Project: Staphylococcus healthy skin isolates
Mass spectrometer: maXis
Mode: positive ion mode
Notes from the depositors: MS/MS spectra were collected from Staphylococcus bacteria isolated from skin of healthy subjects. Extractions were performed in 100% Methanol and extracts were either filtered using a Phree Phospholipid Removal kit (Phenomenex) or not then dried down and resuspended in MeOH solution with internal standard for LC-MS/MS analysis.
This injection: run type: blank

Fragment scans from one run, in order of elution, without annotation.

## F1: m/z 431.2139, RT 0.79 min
{"mz_array": [167.0773, 168.0851, 173.1259, 183.1170, 185.0990, 197.1095, 197.1248, 199.1404, 201.0992, 203.1043, 204.0978, 247.2427, 252.1173, 263.0773, 282.1541, 284.1544, 286.1305, 296.0299, 309.1434, 311.7779, 312.1219, 318.1219, 332.1019, 332.1484, 333.1493, 413.2029, 429.3136, 431.2135],
 "intensity_array": [18, 15, 8, 7, 9, 11, 7, 13, 11, 11, 14, 15, 8, 15, 9, 9, 7, 7, 16, 8, 6, 7, 24, 37, 13, 10, 6, 100]}

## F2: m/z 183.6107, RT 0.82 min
{"mz_array": [86.0988, 110.0711, 111.0710, 112.9472, 116.0671, 117.0731, 123.0761, 125.0961, 130.9662, 141.9300, 141.9594, 143.9795, 147.9732, 152.0336, 156.0804, 159.9668, 160.9816, 166.0627, 166.0871, 177.9642],
 "intensity_array": [26, 51, 23, 27, 22, 19, 13, 21, 26, 11, 22, 16, 13, 38, 19, 100, 15, 10, 14, 21]}

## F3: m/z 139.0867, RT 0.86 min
{"mz_array": [91.0559, 98.0426, 121.0754, 122.0694, 139.0883],
 "intensity_array": [6, 8, 26, 6, 100]}

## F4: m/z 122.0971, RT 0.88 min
{"mz_array": [103.0547, 105.0687, 105.1132, 106.0806, 122.0987],
 "intensity_array": [12, 100, 3, 3, 71]}

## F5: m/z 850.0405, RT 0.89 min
{"mz_array": [173.9916, 175.9885, 230.1299, 230.1542, 233.0768, 242.1054, 242.1952, 250.8855, 259.0935, 276.9858, 332.1816, 372.9960, 386.1758, 431.9544, 446.1989, 451.9392, 543.9442, 563.9754, 583.9725, 614.8531, 627.9823, 642.1850, 675.9741, 693.9786, 719.3344, 808.0018, 809.0255, 850.0475],
 "intensity_array": [5, 4, 4, 6, 6, 4, 5, 5, 3, 4, 4, 4, 4, 10, 4, 6, 5, 6, 7, 4, 3, 3, 8, 4, 4, 100, 14, 41]}

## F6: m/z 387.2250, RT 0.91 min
{"mz_array": [173.1307, 187.1096, 188.1184, 190.0315, 201.1138, 203.0906, 211.1466, 213.1393, 224.0500, 225.1750, 235.0183, 243.1280, 254.1088, 271.1488, 291.9587, 365.2580, 371.1669, 383.1051, 385.1612],
 "intensity_array": [33, 100, 18, 6, 15, 10, 7, 11, 14, 8, 15, 23, 12, 8, 9, 12, 7, 9, 7]}

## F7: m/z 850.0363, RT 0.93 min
{"mz_array": [190.9527, 227.9295, 229.1525, 248.9119, 254.9579, 288.8214, 299.9201, 339.9250, 341.9250, 359.9372, 379.9515, 426.0839, 437.0954, 453.9071, 463.0402, 487.1918, 561.9619, 563.9767, 564.9644, 583.8574, 583.9516, 675.9603, 676.0324, 807.8729, 808.0050, 809.0144, 809.9891, 847.1948],
 "intensity_array": [5, 12, 6, 6, 4, 5, 9, 5, 5, 14, 5, 7, 4, 5, 5, 5, 4, 9, 7, 5, 5, 12, 5, 7, 100, 28, 4, 5]}

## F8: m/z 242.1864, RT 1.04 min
{"mz_array": [96.9381, 110.0697, 111.1166, 128.0581, 167.0677, 197.1561, 197.1832, 198.0172, 209.0837, 220.0833, 221.0174, 225.1647, 226.1683, 238.9292, 242.1892],
 "intensity_array": [10, 13, 20, 19, 13, 8, 15, 13, 14, 5, 21, 21, 8, 13, 100]}

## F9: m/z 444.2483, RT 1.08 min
{"mz_array": [172.1450, 173.1355, 174.0814, 187.0675, 213.0799, 216.1288, 229.1178, 230.0887, 230.1180, 231.0893, 231.9933, 244.1285, 245.1317, 264.0267, 266.1206, 267.0620, 294.0349, 298.1743, 301.1052, 325.1804, 402.7740, 442.2520, 444.2431],
 "intensity_array": [11, 9, 6, 9, 16, 16, 12, 12, 76, 8, 11, 100, 12, 7, 14, 10, 11, 10, 10, 8, 8, 12, 17]}

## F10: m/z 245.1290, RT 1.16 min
{"mz_array": [86.0956, 182.0736, 209.1164, 226.2327, 245.1309],
 "intensity_array": [19, 23, 9, 25, 100]}

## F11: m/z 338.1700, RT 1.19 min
{"mz_array": [102.0553, 130.0563, 148.0595, 149.0668, 170.9834, 180.0388, 182.0812, 187.0712, 195.1133, 225.1064, 240.1463, 241.0828, 241.1258, 242.0597, 258.0847, 260.1381, 271.0783, 272.0826, 283.1311, 285.1698, 286.1545, 287.1496, 299.0889, 310.0748, 315.0558, 326.1628, 331.0689, 332.1247],
 "intensity_array": [48, 20, 100, 33, 20, 13, 17, 7, 20, 13, 17, 37, 41, 26, 28, 24, 15, 11, 17, 23, 56, 32, 20, 16, 52, 9, 20, 14]}

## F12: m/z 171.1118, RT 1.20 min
{"mz_array": [84.9602, 143.9928, 171.1091],
 "intensity_array": [15, 14, 100]}

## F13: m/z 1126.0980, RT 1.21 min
{"mz_array": [188.0183, 188.0700, 189.0462, 189.0660, 189.0821, 205.0968, 206.0962, 231.0921, 243.9452, 245.0887, 247.1059, 248.1273, 399.4757, 508.2002, 543.9267, 566.9379, 590.9604, 608.0784, 789.9681, 790.0259, 802.3845, 875.4343, 909.9718, 922.0164, 923.0197, 924.0391, 927.5812, 944.0029],
 "intensity_array": [2, 47, 3, 6, 4, 100, 11, 2, 2, 2, 3, 2, 2, 2, 2, 2, 2, 2, 2, 2, 2, 2, 2, 18, 5, 2, 2, 2]}

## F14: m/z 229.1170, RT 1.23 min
{"mz_array": [86.0936, 116.0729, 118.0678, 118.0889, 120.0806, 128.9537, 149.1310, 160.0830, 181.0991, 182.1041, 183.1149, 211.0771, 211.1099, 212.0789, 212.1129, 213.0212, 214.9809, 218.9351, 221.2041],
 "intensity_array": [24, 33, 22, 66, 16, 20, 11, 18, 55, 11, 52, 15, 100, 16, 24, 10, 12, 12, 11]}

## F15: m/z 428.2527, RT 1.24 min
{"mz_array": [147.0791, 155.1177, 157.1301, 194.1717, 197.1179, 217.1156, 219.1166, 227.0872, 230.0935, 237.1226, 244.1301, 245.1417, 251.0869, 321.0926, 367.1944, 373.9178, 374.1768, 375.3476, 383.0937],
 "intensity_array": [12, 14, 13, 10, 12, 7, 10, 17, 9, 12, 100, 13, 9, 12, 10, 4, 6, 7, 15]}

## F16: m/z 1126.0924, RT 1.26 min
{"mz_array": [117.0552, 145.0887, 188.0693, 189.0700, 203.0209, 205.0034, 205.0976, 205.1350, 206.0974, 207.0757, 207.1027, 228.0804, 288.7598, 370.9627, 429.9496, 441.9886, 453.9485, 523.2355, 562.4745, 569.7424, 722.8234, 726.1041, 869.2691, 921.8387, 922.0187, 922.9365, 923.0137],
 "intensity_array": [1, 2, 37, 4, 1, 2, 100, 1, 9, 2, 2, 2, 1, 1, 1, 1, 1, 1, 1, 1, 1, 1, 1, 1, 18, 2, 7]}

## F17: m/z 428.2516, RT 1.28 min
{"mz_array": [130.0531, 147.0559, 147.0725, 185.1316, 189.0700, 204.0277, 206.1298, 227.0804, 244.1061, 244.1299, 245.1277, 251.1116, 295.0888, 302.1024, 309.7848, 311.2173, 342.1082],
 "intensity_array": [17, 9, 11, 10, 15, 15, 5, 12, 21, 100, 27, 15, 10, 10, 13, 12, 5]}

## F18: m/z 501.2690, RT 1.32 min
{"mz_array": [157.1353, 162.1299, 166.0845, 171.9061, 185.1400, 187.1027, 188.0630, 188.1042, 189.0513, 195.0752, 203.1033, 204.0637, 205.0785, 208.1470, 254.1310, 269.1476, 273.0647, 299.1594, 299.1848, 317.0782, 317.1432, 323.0001, 351.1646, 396.1859, 396.2214, 461.1534, 484.2526, 501.2636],
 "intensity_array": [14, 15, 15, 17, 19, 18, 20, 15, 16, 28, 100, 11, 18, 13, 15, 12, 22, 34, 22, 12, 50, 12, 20, 12, 17, 15, 11, 61]}

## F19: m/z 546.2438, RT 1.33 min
{"mz_array": [119.0472, 122.0749, 185.0886, 187.1106, 188.0513, 188.0725, 205.1075, 215.1381, 230.1158, 235.0602, 240.0983, 246.0775, 281.0399, 286.1037, 289.1444, 300.1255, 312.1515, 313.9971, 316.1891, 331.1700, 332.1428, 333.1413, 334.1572, 340.9906, 360.0414, 471.2717, 528.2408, 546.2463],
 "intensity_array": [19, 14, 20, 28, 17, 13, 16, 24, 24, 11, 11, 16, 23, 17, 17, 13, 18, 12, 16, 15, 100, 11, 16, 14, 13, 17, 32, 22]}

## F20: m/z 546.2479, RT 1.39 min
{"mz_array": [157.0963, 167.0576, 170.1339, 185.0904, 186.0891, 187.1112, 230.1045, 231.0926, 231.1175, 235.1050, 264.7805, 314.1407, 316.1894, 331.1293, 331.1591, 332.1440, 333.1295, 347.1055, 378.4532, 395.9949, 399.2072, 413.2129, 510.3090, 527.2588, 531.2993],
 "intensity_array": [16, 15, 12, 53, 14, 17, 11, 15, 25, 8, 19, 13, 10, 14, 17, 100, 26, 10, 6, 11, 11, 6, 14, 13, 14]}

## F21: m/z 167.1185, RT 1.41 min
{"mz_array": [84.9566, 120.0799, 120.9865, 121.0745, 124.0863, 149.1087, 161.9865, 162.0012, 167.1199],
 "intensity_array": [19, 8, 18, 10, 9, 13, 12, 10, 100]}

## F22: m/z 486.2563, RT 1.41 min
{"mz_array": [131.0998, 147.0748, 148.0604, 182.1064, 197.0889, 209.0907, 217.1099, 224.1022, 231.0998, 242.1532, 245.0564, 245.1127, 246.2731, 268.1143, 294.1129, 309.0833, 349.0139, 352.1352, 356.0518, 357.1422, 441.1496, 469.2028, 486.2585],
 "intensity_array": [11, 10, 7, 10, 5, 10, 8, 7, 8, 8, 5, 100, 2, 8, 6, 8, 7, 9, 3, 8, 7, 6, 17]}

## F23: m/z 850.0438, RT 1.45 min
{"mz_array": [182.9666, 183.9499, 228.9122, 249.9084, 251.1058, 290.9175, 297.9232, 299.9114, 299.9535, 321.9288, 411.9053, 429.9362, 431.9572, 451.9688, 523.9490, 543.9146, 543.9739, 545.6806, 552.0184, 583.9866, 675.9993, 693.9823, 807.8793, 807.9966, 809.0146, 810.0260, 847.1353, 850.0543],
 "intensity_array": [6, 8, 5, 5, 5, 5, 6, 5, 6, 5, 6, 7, 5, 9, 8, 9, 7, 5, 6, 6, 15, 6, 8, 100, 26, 6, 7, 32]}

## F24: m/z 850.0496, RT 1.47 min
{"mz_array": [198.0901, 225.0559, 231.9351, 237.9885, 266.9259, 276.9730, 299.9107, 317.9374, 319.9209, 320.9433, 431.9129, 439.9848, 449.9499, 480.0205, 523.9456, 524.9211, 655.9949, 656.9390, 675.9800, 676.9852, 679.0478, 695.9737, 788.0254, 807.8530, 807.9002, 807.9954, 809.0104, 850.0489],
 "intensity_array": [5, 5, 6, 6, 6, 8, 8, 5, 5, 5, 5, 5, 7, 5, 5, 5, 5, 5, 24, 11, 5, 7, 5, 13, 19, 100, 21, 50]}

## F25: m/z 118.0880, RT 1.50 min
{"mz_array": [90.9472, 91.0574, 118.0857],
 "intensity_array": [13, 13, 100]}

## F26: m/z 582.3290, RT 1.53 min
{"mz_array": [129.1083, 169.1421, 192.1134, 195.0750, 196.9554, 215.1418, 222.9527, 240.0910, 267.1527, 269.0135, 315.0978, 343.2367, 344.1874, 351.1411, 359.0040, 367.1598, 424.1951, 439.1795, 456.9174, 482.0218, 485.2354, 486.2235, 578.9882, 582.3339],
 "intensity_array": [22, 15, 13, 16, 9, 16, 14, 13, 16, 10, 13, 12, 16, 8, 7, 10, 9, 11, 11, 7, 4, 14, 7, 100]}

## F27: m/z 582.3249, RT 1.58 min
{"mz_array": [129.0757, 129.1039, 167.0823, 208.1393, 215.1120, 217.0664, 226.1424, 229.1207, 238.0714, 240.1016, 240.1392, 245.1138, 245.2554, 263.0871, 296.2056, 319.0549, 324.1193, 337.0591, 344.1783, 351.1419, 369.1967, 458.8743, 461.1977, 484.2382, 485.2109, 485.2568, 486.2504, 565.3102],
 "intensity_array": [26, 80, 30, 36, 42, 43, 48, 43, 33, 36, 100, 37, 25, 38, 32, 37, 28, 25, 78, 30, 41, 32, 26, 39, 32, 25, 25, 28]}

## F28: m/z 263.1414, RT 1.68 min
{"mz_array": [127.0542, 127.1004, 147.1140, 157.0779, 157.1310, 159.0806, 163.0289, 168.1962, 171.0936, 175.0745, 189.0799, 203.0768, 210.0975, 224.1265, 227.1608, 230.1542, 244.1696, 245.0907, 245.1681, 246.1064],
 "intensity_array": [17, 20, 21, 22, 80, 22, 16, 10, 7, 20, 20, 22, 19, 23, 15, 17, 42, 100, 20, 4]}

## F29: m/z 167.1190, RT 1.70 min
{"mz_array": [112.0826, 120.9612, 138.1100, 151.0968, 162.0081, 167.1190],
 "intensity_array": [6, 7, 11, 11, 8, 100]}

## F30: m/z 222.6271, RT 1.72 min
{"mz_array": [83.8962, 86.0349, 115.0886, 130.0490, 173.1310, 176.0794, 191.1092, 195.1806, 199.0749, 213.1649],
 "intensity_array": [20, 18, 30, 100, 23, 11, 26, 15, 14, 20]}

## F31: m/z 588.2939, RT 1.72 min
{"mz_array": [147.0708, 184.0782, 185.0585, 187.1070, 188.1196, 202.0855, 204.0341, 240.1038, 247.0676, 258.9963, 259.1087, 276.0589, 282.0807, 285.1188, 286.1075, 303.1299, 320.1251, 332.1864, 384.1626, 384.1969, 385.1823, 402.2013, 403.1821, 403.2197, 404.1094, 481.2405, 571.1783, 585.3542],
 "intensity_array": [12, 12, 16, 100, 12, 18, 14, 20, 12, 13, 15, 15, 11, 86, 38, 50, 12, 12, 19, 45, 15, 59, 16, 13, 21, 15, 13, 12]}

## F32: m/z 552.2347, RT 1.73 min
{"mz_array": [136.0755, 189.0146, 203.0249, 203.0997, 204.0742, 204.0982, 204.8274, 233.1314, 244.1313, 249.8765, 281.9679, 315.0772, 350.1357, 411.1009, 435.1839, 457.1114, 469.2234, 479.1571, 525.0908, 534.1730],
 "intensity_array": [13, 15, 4, 100, 6, 12, 6, 18, 7, 14, 9, 6, 20, 3, 9, 6, 4, 16, 10, 8]}

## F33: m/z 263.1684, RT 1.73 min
{"mz_array": [111.1138, 157.1503, 174.9841, 175.1006, 185.1304, 190.9681, 203.0828, 244.1656, 245.0805, 245.1671, 257.1448],
 "intensity_array": [46, 47, 65, 72, 53, 49, 40, 76, 100, 30, 43]}

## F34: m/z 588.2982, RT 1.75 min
{"mz_array": [173.1296, 186.0566, 187.1061, 197.1336, 198.0815, 202.0815, 217.0816, 239.0727, 241.0974, 267.1032, 275.1451, 285.1175, 286.0994, 287.0782, 303.0877, 303.1234, 305.1404, 315.0899, 319.0588, 343.1782, 355.1455, 384.1783, 387.1659, 400.1834, 402.1989, 403.1856, 403.2070, 404.1740],
 "intensity_array": [17, 17, 86, 27, 19, 45, 17, 18, 19, 25, 30, 41, 21, 25, 18, 73, 17, 17, 18, 19, 20, 23, 26, 18, 100, 33, 47, 35]}

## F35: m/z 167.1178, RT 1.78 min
{"mz_array": [84.9594, 120.0726, 121.0638, 149.0706, 150.0434, 162.0065, 167.1190],
 "intensity_array": [32, 36, 21, 32, 32, 53, 100]}

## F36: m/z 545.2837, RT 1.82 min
{"mz_array": [101.0563, 116.0568, 179.0837, 194.1194, 203.1036, 215.1399, 230.1099, 231.1178, 232.1174, 252.0980, 258.0781, 262.1115, 276.1172, 283.1032, 284.1462, 296.1403, 316.1848, 331.1607, 362.8790, 399.1956, 411.0217, 428.1189, 436.2312, 437.2039, 499.1436, 527.2968, 543.2467, 543.3135],
 "intensity_array": [15, 15, 18, 14, 17, 25, 100, 25, 14, 20, 18, 18, 20, 24, 22, 16, 63, 51, 17, 23, 14, 14, 17, 18, 15, 40, 16, 17]}

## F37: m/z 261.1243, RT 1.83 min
{"mz_array": [86.0989, 98.0612, 100.1163, 107.0483, 113.0590, 121.0598, 136.0807, 147.0344, 170.0624, 190.1409, 197.1176, 207.0494, 220.1133, 225.1185, 233.1228, 235.1276, 244.0459, 244.1588, 261.1268],
 "intensity_array": [10, 6, 9, 2, 4, 6, 19, 7, 4, 5, 9, 7, 4, 4, 7, 5, 4, 3, 100]}

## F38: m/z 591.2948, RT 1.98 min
{"mz_array": [115.0869, 177.1101, 178.1254, 178.1416, 185.0936, 190.1022, 224.1286, 228.0668, 235.0886, 236.1000, 239.1472, 240.1365, 257.1678, 311.2050, 316.1505, 332.0344, 332.1442, 343.1614, 361.1855, 411.7131, 424.7197, 425.7274, 433.2736, 444.2492, 484.2166, 501.2219, 556.2310, 572.3001],
 "intensity_array": [25, 36, 27, 55, 24, 24, 29, 35, 100, 47, 35, 43, 32, 28, 29, 25, 86, 26, 46, 25, 27, 25, 25, 25, 29, 25, 24, 37]}

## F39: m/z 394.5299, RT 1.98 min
{"mz_array": [85.0270, 102.0544, 110.0704, 130.0479, 131.0586, 138.0512, 148.0608, 149.0553, 167.0823, 170.0324, 171.0828, 178.1336, 197.1278, 199.0698, 217.0824, 223.1522, 224.1577, 235.0922, 241.1170, 251.1523, 256.1093, 269.1235, 311.1418, 314.1348, 332.1429, 361.1939, 362.2006, 379.2163],
 "intensity_array": [13, 38, 44, 38, 12, 16, 96, 14, 15, 13, 13, 34, 100, 21, 16, 37, 20, 27, 15, 55, 14, 17, 13, 19, 19, 18, 14, 20]}

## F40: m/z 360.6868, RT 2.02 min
{"mz_array": [83.0569, 86.0995, 110.0719, 116.0705, 120.0654, 129.1031, 130.1047, 136.0766, 166.0598, 166.1050, 167.1481, 176.1155, 205.1357, 215.1101, 226.1208, 233.1278, 234.1256, 251.1548, 257.1648, 261.1260, 276.1048, 279.1602, 289.1541, 313.1374, 317.1004, 319.1311, 333.0555, 355.1627],
 "intensity_array": [16, 13, 100, 83, 18, 29, 16, 15, 21, 17, 20, 13, 20, 13, 21, 16, 20, 16, 16, 13, 19, 13, 14, 13, 22, 13, 21, 15]}

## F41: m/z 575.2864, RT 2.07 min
{"mz_array": [148.0577, 187.1168, 188.1082, 190.0806, 190.1116, 199.1002, 213.1294, 217.1226, 226.1170, 227.0689, 245.1103, 249.1003, 258.1437, 266.1238, 270.1046, 286.0804, 314.1435, 314.1766, 340.1639, 347.1890, 363.1604, 377.1938, 428.1801, 429.2227, 459.2055, 500.2394, 573.1375, 575.2806],
 "intensity_array": [29, 29, 34, 31, 26, 23, 41, 100, 24, 29, 31, 54, 26, 62, 25, 25, 50, 56, 31, 24, 39, 26, 40, 28, 26, 45, 26, 100]}

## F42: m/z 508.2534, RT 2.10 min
{"mz_array": [110.0653, 111.0743, 112.0479, 129.1031, 134.0349, 213.1244, 215.1383, 216.0877, 217.1219, 221.1034, 224.0804, 227.1074, 228.1208, 235.1005, 248.1372, 261.1230, 305.1199, 310.1690, 316.1246, 391.1892, 392.1480, 392.2012, 422.0158, 438.1998, 456.0283, 490.2322, 498.1545, 508.2502],
 "intensity_array": [13, 6, 7, 9, 8, 11, 5, 7, 6, 5, 6, 14, 6, 6, 8, 6, 8, 8, 8, 16, 7, 7, 5, 6, 6, 7, 5, 100]}

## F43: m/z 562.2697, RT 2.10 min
{"mz_array": [122.0223, 142.1193, 173.1301, 183.1093, 197.1268, 212.0597, 215.0906, 245.1116, 249.0714, 250.0715, 292.1418, 296.1958, 300.1481, 314.1945, 317.1551, 348.1409, 357.1948, 390.1379, 409.2245, 429.2059, 429.2393, 430.2231, 440.2086, 462.2245, 526.9553, 545.2697, 560.2621, 562.2619],
 "intensity_array": [10, 9, 19, 9, 12, 10, 8, 9, 36, 16, 9, 18, 9, 10, 9, 16, 8, 9, 11, 9, 9, 9, 11, 11, 9, 11, 9, 100]}

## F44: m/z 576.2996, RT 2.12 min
{"mz_array": [110.0686, 155.0856, 187.1038, 195.1159, 207.1272, 213.1216, 214.1273, 217.1171, 218.1041, 234.0984, 235.0849, 235.1219, 237.1267, 249.1016, 266.1294, 268.1038, 294.1257, 314.1707, 315.1734, 318.1613, 331.1273, 331.1640, 345.1845, 363.1815, 380.1952, 428.2116, 500.2420, 573.3129],
 "intensity_array": [11, 9, 11, 10, 15, 28, 11, 82, 10, 10, 9, 78, 20, 13, 36, 11, 9, 100, 17, 11, 10, 14, 11, 44, 11, 14, 19, 23]}

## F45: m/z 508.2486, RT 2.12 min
{"mz_array": [110.0697, 120.0813, 134.0464, 176.0249, 183.0839, 189.0811, 192.1098, 201.1362, 209.0904, 215.1049, 215.1387, 227.1112, 229.0737, 235.1048, 244.1125, 260.1216, 357.2031, 378.2039, 391.1887, 392.1924, 394.0540, 419.1938, 420.1841, 437.2052, 491.2043, 505.2578, 506.2739, 508.2527],
 "intensity_array": [25, 6, 5, 6, 7, 5, 5, 5, 6, 4, 11, 19, 5, 10, 5, 6, 6, 5, 8, 8, 7, 10, 6, 7, 5, 5, 8, 100]}

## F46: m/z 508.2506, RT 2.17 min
{"mz_array": [110.0694, 113.1080, 166.0557, 168.0459, 168.0629, 172.1176, 183.0908, 185.0606, 190.1199, 206.1351, 207.1156, 209.0710, 227.1220, 234.1291, 237.0911, 257.1286, 322.1490, 336.1509, 357.1009, 372.1373, 373.1935, 383.1462, 391.2055, 392.2162, 407.2338, 419.1869, 421.2001, 508.2500],
 "intensity_array": [32, 7, 15, 8, 7, 7, 7, 7, 7, 7, 8, 10, 26, 7, 9, 10, 7, 9, 8, 7, 10, 8, 19, 8, 7, 13, 7, 100]}

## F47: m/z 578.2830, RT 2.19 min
{"mz_array": [120.0519, 152.0700, 217.1183, 226.1220, 229.1529, 235.1195, 244.1359, 245.1333, 249.0890, 250.1005, 266.1354, 268.1348, 277.1302, 312.1967, 314.1707, 315.1733, 332.1302, 339.1841, 350.1423, 354.1829, 363.1798, 376.1902, 486.2278, 575.2659, 575.2880, 576.2558, 576.2912, 578.2820],
 "intensity_array": [16, 9, 54, 10, 41, 10, 12, 7, 8, 9, 8, 8, 7, 10, 13, 13, 9, 7, 54, 12, 10, 26, 7, 27, 25, 17, 17, 100]}

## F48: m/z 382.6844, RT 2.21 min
{"mz_array": [84.0448, 102.0569, 147.1079, 152.0449, 155.0843, 167.0805, 178.0383, 195.0795, 197.1260, 199.1093, 211.1424, 213.0799, 216.1013, 217.1256, 244.1642, 245.1699, 249.0849, 252.1430, 259.0746, 260.0724, 262.9747, 264.1345, 266.1293, 277.0922, 286.1512, 286.1816, 296.1323, 297.1176],
 "intensity_array": [11, 12, 11, 12, 12, 30, 11, 33, 34, 13, 21, 11, 9, 15, 100, 11, 14, 11, 59, 16, 9, 11, 20, 21, 11, 51, 12, 11]}

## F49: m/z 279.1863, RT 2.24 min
{"mz_array": [86.0758, 116.0702, 117.0689, 119.0819, 127.1249, 129.0988, 149.0143, 150.1210, 180.0799, 187.1341, 195.1118, 200.1747, 205.0965, 208.1073, 211.1643, 212.1285, 213.1380, 228.1578, 230.1472, 232.9935, 239.1372, 251.1425, 252.1915, 256.1268, 256.1523, 256.1739, 257.9731, 270.1765],
 "intensity_array": [7, 100, 9, 8, 7, 30, 5, 6, 6, 7, 8, 9, 8, 5, 5, 5, 6, 6, 13, 5, 6, 5, 6, 7, 4, 5, 5, 8]}

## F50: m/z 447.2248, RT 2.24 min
{"mz_array": [102.0500, 110.0728, 176.0819, 183.1468, 184.1485, 194.1189, 198.0532, 217.1151, 219.1348, 229.0651, 244.0990, 244.1366, 259.1077, 259.1631, 269.0930, 279.1318, 300.1520, 301.1187, 312.1842, 315.1728, 317.1227, 342.1797, 344.2155, 346.1472, 366.1936, 375.1831, 378.1948, 432.2404],
 "intensity_array": [46, 82, 44, 50, 42, 43, 42, 76, 63, 51, 58, 49, 36, 45, 36, 47, 44, 41, 36, 36, 36, 95, 42, 50, 45, 39, 51, 100]}

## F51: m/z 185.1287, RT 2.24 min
{"mz_array": [86.0959, 108.9659, 111.1067, 114.0990, 114.9414, 127.0928, 132.9962, 140.1100, 160.9752, 181.9577, 185.1248],
 "intensity_array": [11, 6, 8, 8, 9, 9, 4, 12, 7, 7, 100]}
